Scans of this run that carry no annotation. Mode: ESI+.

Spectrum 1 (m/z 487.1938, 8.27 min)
mz:
119.0331 251.1559 303.1750 351.0305 367.1182 371.2608 381.3847 393.1593 415.1949 417.3126 441.2454 443.2047 451.2163 457.1529 469.2363 470.2165 477.8941 478.7667
rel_int:
100.00 3.92 2.60 5.08 3.50 3.74 4.68 3.50 3.20 3.64 5.03 6.29 6.23 5.25 52.25 10.81 3.85 6.48

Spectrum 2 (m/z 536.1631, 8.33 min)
mz:
91.0572 105.0692 138.0573 149.0441 167.0546 221.0832 223.0625 239.0927 281.0497 299.0602 326.9657 341.0163 344.9743 359.0258 415.0341 460.9484 519.0784 520.9158
rel_int:
2.19 2.14 2.44 41.55 12.37 10.57 8.80 4.08 55.42 100.00 2.12 6.62 23.22 12.55 31.52 5.49 2.98 35.72

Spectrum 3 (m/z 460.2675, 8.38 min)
mz:
119.0165 291.0821 326.1791 377.9715 379.9962 397.3187 403.3326 404.2626 414.1548 415.1945 416.2597 418.8018 425.1761 430.2770 442.1806 443.1687 451.0233 451.9155
rel_int:
4.62 22.12 3.98 65.14 28.20 5.11 4.42 8.09 28.64 11.92 4.49 21.79 4.31 5.15 46.75 100.00 4.46 7.73

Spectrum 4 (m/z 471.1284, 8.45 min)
mz:
119.1025 221.1351 233.1263 357.0746 371.2262 401.2921 411.2772 414.9523 425.2456 427.1921 435.2422 436.2552 441.2879 443.2077 452.2409 453.3132 454.3270 462.4894
rel_int:
9.17 7.64 5.36 10.45 13.62 17.34 15.41 7.42 5.83 6.57 6.88 7.28 41.61 9.87 9.07 100.00 30.22 12.45

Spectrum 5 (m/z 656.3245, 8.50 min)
mz:
343.1931 361.2550 600.4374 610.2438 621.2894 638.3991 639.3237 647.7775
rel_int:
8.69 5.44 2.32 2.83 76.90 20.95 100.00 3.17

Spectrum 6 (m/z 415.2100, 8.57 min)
mz:
91.0201 119.0439 126.9628 133.0069 247.0593 259.0278 277.1130 279.1316 295.0567 397.1296 398.1123
rel_int:
2.91 100.00 6.45 6.59 2.84 2.24 7.36 4.13 26.05 19.93 3.25

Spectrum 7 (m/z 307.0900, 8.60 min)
mz:
107.1252 120.9879 207.1716 209.2308 213.0604 225.1849 229.0970 233.1724 237.1402 247.1315 251.0425 261.2432 263.1258 265.2144 271.2363 279.2139 289.0974 290.1393
rel_int:
7.40 6.17 13.71 7.87 15.71 52.83 6.06 13.26 20.25 7.01 54.30 14.71 29.83 26.98 8.02 19.36 100.00 7.33

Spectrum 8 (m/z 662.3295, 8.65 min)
mz:
192.9799 209.0636 477.1872 493.2332 527.2373 563.4503 564.5068 589.1984 599.3647 602.2970 607.2393 619.3599 625.9501 627.3135 644.1439 645.2538 646.1470 653.4078
rel_int:
16.09 9.98 88.62 57.86 13.78 8.45 34.57 13.54 9.27 9.70 9.11 8.99 8.77 53.27 98.54 100.00 8.27 16.03

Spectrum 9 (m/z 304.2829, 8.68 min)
mz:
122.0712 204.1875 211.1065 221.0764 221.9949 231.1122 233.1108 234.1103 258.2270 259.2455 260.2004 262.2154 268.2103 269.1819 276.2071 285.1520 286.1611 287.1296
rel_int:
17.29 4.94 7.78 7.90 6.27 5.10 60.50 51.61 8.50 22.85 5.24 7.98 17.96 12.63 17.15 5.44 100.00 74.51

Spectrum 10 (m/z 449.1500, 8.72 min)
mz:
106.0772 119.0850 120.0884 151.0745 152.0781 260.9910 313.1372 337.0222 393.0843 449.1468
rel_int:
2.37 12.54 5.74 4.72 2.68 12.66 2.48 74.71 100.00 11.38

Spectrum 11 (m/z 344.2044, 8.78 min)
mz:
167.1644 183.0936 195.0206 223.1417 225.0458 241.1063 251.2038 252.9463 270.0735 271.1560 281.0735 288.1114 291.1327 298.2013 309.1218 326.1190 327.1243 328.0146
rel_int:
4.85 2.71 3.20 2.74 3.78 3.42 2.62 3.01 2.47 6.94 5.43 2.71 4.07 2.71 16.38 20.37 100.00 7.32

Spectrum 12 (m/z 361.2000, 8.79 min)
mz:
91.0538 92.0574 121.0286 165.0172 183.1370 184.1405 196.1035 209.1134 239.0706 267.0644 291.0847 291.1918 298.1714 333.1115 343.0927 343.1320 343.1959 344.9728
rel_int:
18.59 7.81 3.39 9.87 58.25 100.00 3.23 3.83 3.19 2.84 4.72 11.65 2.75 3.49 2.76 5.01 3.86 3.87

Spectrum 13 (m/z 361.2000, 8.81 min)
mz:
183.1082 184.1186 195.1487 196.0730 253.1425 269.2183 291.2209 298.1603 301.1832 315.2457 316.1561 319.1270 325.1758 326.1383 326.9664 333.1494 343.1189 344.1201
rel_int:
19.57 34.91 4.39 5.75 4.21 4.74 5.67 17.80 3.62 19.07 100.00 3.86 5.45 15.58 13.18 6.35 52.69 22.29

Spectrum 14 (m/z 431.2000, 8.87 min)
mz:
117.0301 119.0146 135.0091 223.0846 251.0956 267.0812 279.0861 280.1086 281.0827 293.1182 311.1173 318.9370 320.0777 320.9015 342.9955 401.1888 413.1909 414.2440
rel_int:
5.01 70.80 12.60 14.76 26.12 14.49 12.32 7.28 9.45 5.72 16.28 11.11 8.17 14.60 5.31 7.70 100.00 5.11

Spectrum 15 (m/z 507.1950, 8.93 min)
mz:
427.1365 451.1480 472.1649 477.2116 488.4453 489.2666 490.1518
rel_int:
23.93 2.69 10.58 2.21 2.81 11.78 100.00

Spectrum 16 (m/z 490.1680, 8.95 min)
mz:
119.0248 133.0093 134.9717 149.0560 246.0366 265.1224 279.0816 295.0299 340.1059 396.1508 413.2324 427.1413 444.1714 447.1657 455.2132 472.1065 473.1554 481.2187
rel_int:
100.00 21.83 9.67 10.99 10.41 17.68 9.38 10.26 8.94 37.30 23.83 21.51 26.86 7.53 22.05 84.62 36.91 9.81

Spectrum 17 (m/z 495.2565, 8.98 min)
mz:
209.1380 221.0935 227.1762 271.0531 286.1956 327.1443 377.1193 395.2374 435.2472 439.1430 453.8926 459.2325 460.2827 465.0816 467.2870 477.2076 478.2126 486.1233
rel_int:
5.14 10.17 8.84 10.72 14.40 26.20 5.32 42.90 5.13 5.55 5.26 5.17 5.53 5.91 5.84 100.00 30.74 5.07

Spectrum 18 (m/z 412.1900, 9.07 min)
mz:
133.0208 209.0492 227.0220 244.0378 394.2889 395.1136
rel_int:
3.27 20.20 76.66 2.07 13.60 100.00

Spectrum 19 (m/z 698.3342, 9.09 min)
mz:
343.1809 361.2633 407.1890 535.2982 600.6036 621.3134 638.4172 654.4183 655.4111 662.3687 663.4291 680.4031 681.3161 689.4336
rel_int:
29.93 3.24 3.07 6.98 5.99 7.20 2.41 3.42 4.16 3.30 14.93 19.20 100.00 3.10

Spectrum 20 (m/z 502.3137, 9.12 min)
mz:
361.3323 408.0804 409.0822 415.2579 426.2624 429.1975 439.2096 442.2743 456.3059 458.3269 459.2663 466.2680 467.2371 472.2985 484.2413 485.2585 493.2635 493.9911
rel_int:
23.23 5.55 7.31 5.52 5.29 23.96 6.20 6.23 10.39 6.29 9.02 7.77 18.54 15.09 75.20 100.00 18.81 14.49

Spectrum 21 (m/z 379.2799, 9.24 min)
mz:
233.1014 265.1337 281.1843 303.1897 309.1410 323.1190 333.1717 343.1607 349.2242 351.1471 361.1649 362.1336
rel_int:
5.45 100.00 2.14 14.28 53.86 2.20 14.16 2.63 8.36 3.68 41.43 7.06

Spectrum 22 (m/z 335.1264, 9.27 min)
mz:
213.0796 233.1582 241.0482 241.8738 247.1093 253.1665 261.1218 265.1312 271.1456 279.0405 289.1680 299.1932 307.2005 316.1596 317.1527 318.0848
rel_int:
4.03 3.93 100.00 2.24 3.68 3.76 3.09 15.61 3.10 5.94 6.88 2.90 4.95 6.91 38.18 3.00

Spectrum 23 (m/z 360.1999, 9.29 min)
mz:
183.1058 195.0458 209.0558 297.1077 304.0929 315.0921 316.2417 325.1626 342.2096 343.1985
rel_int:
27.49 3.57 2.60 32.35 2.11 100.00 2.45 13.06 16.94 30.76

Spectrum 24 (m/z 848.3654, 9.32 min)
mz:
579.4369 649.5045 662.7152 663.5739 667.3797 680.7118 685.2809 747.5895 761.5693 787.4952 795.4127 805.2211 812.4255 813.3380 819.7889 829.8032 830.6898 831.4565
rel_int:
18.24 19.65 9.24 84.47 9.49 10.17 15.12 61.43 24.94 8.67 9.18 9.93 9.08 100.00 8.13 23.71 64.21 78.37

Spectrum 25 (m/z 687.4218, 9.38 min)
mz:
394.2765 412.3828 430.3242 484.3173 502.3543 520.3480 561.3647 579.4000 594.1848 597.4023 651.4246 652.4318 669.4179 670.2893
rel_int:
4.74 3.02 12.10 2.53 4.53 23.30 31.81 29.39 3.65 100.00 22.91 2.11 80.42 3.33

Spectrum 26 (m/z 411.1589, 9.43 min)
mz:
111.0121 132.9885 196.1286 210.1625 211.0535 237.0891 243.0688 261.0494 265.0718 277.1442 293.1404 305.1068 317.0935 337.1773 355.1629 383.1972 393.2191 394.2316
rel_int:
9.55 85.79 10.68 26.42 11.13 26.76 67.48 19.84 14.03 15.77 34.30 13.57 59.96 8.97 36.43 9.57 100.00 22.66

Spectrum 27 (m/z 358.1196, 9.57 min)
mz:
129.0290 133.0325 147.0210 149.0247 194.0240 247.0103 266.2274 269.1144 277.0785 294.0870 295.0971 312.1008 322.1683 329.2803 330.2751 339.2640 340.1263 341.1607
rel_int:
3.86 4.50 3.32 8.14 3.82 4.23 3.04 3.56 14.79 11.27 53.03 55.91 3.69 4.26 3.75 8.18 100.00 36.99

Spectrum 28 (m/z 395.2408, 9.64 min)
mz:
83.0540 85.0340 101.0884 175.0384 201.0094 203.0171 221.0518 235.0792 239.0566 277.1046 295.2092 321.1413 339.1239 347.1928 349.1720 367.1628 377.1741 378.2587
rel_int:
4.95 3.08 3.31 3.95 14.83 5.41 100.00 3.88 3.70 39.04 7.51 3.06 40.21 8.63 3.71 3.06 28.10 3.95

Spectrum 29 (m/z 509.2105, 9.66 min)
mz:
119.0851 133.0639 135.0794 175.1318 210.1858 221.8092 226.1788 240.7710 373.1971 402.3012 424.0858 424.1674 431.1916 453.1711 481.2019 491.2238 493.8299 509.2110
rel_int:
7.30 20.46 6.85 4.71 8.58 4.58 7.95 4.92 5.44 5.76 6.27 100.00 13.73 53.12 6.64 7.35 5.23 86.18

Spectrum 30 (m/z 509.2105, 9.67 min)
mz:
381.1660 411.1872 415.1392 424.1698 449.2988 453.1732 463.2259 465.1976 473.2720 474.1660 479.2793 481.2597 490.3860 491.2464 492.1872 492.9260 500.1251 500.7376
rel_int:
25.20 5.60 6.32 18.98 5.49 32.84 7.40 7.52 9.78 24.21 4.61 11.99 12.68 100.00 97.61 5.83 8.62 10.63

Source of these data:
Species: Homo sapiens
MS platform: LTQ Orbitrap Velos
Preparation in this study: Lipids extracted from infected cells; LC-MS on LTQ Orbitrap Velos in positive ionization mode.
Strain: 2B4
Time: 36 h post-infection
Method: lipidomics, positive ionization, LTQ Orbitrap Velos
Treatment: icSARS-CoV delta ORF6 mutant infection
Material: cells
Dose: MOI 5
Dataset: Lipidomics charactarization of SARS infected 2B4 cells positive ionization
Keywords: proteomics
Accession: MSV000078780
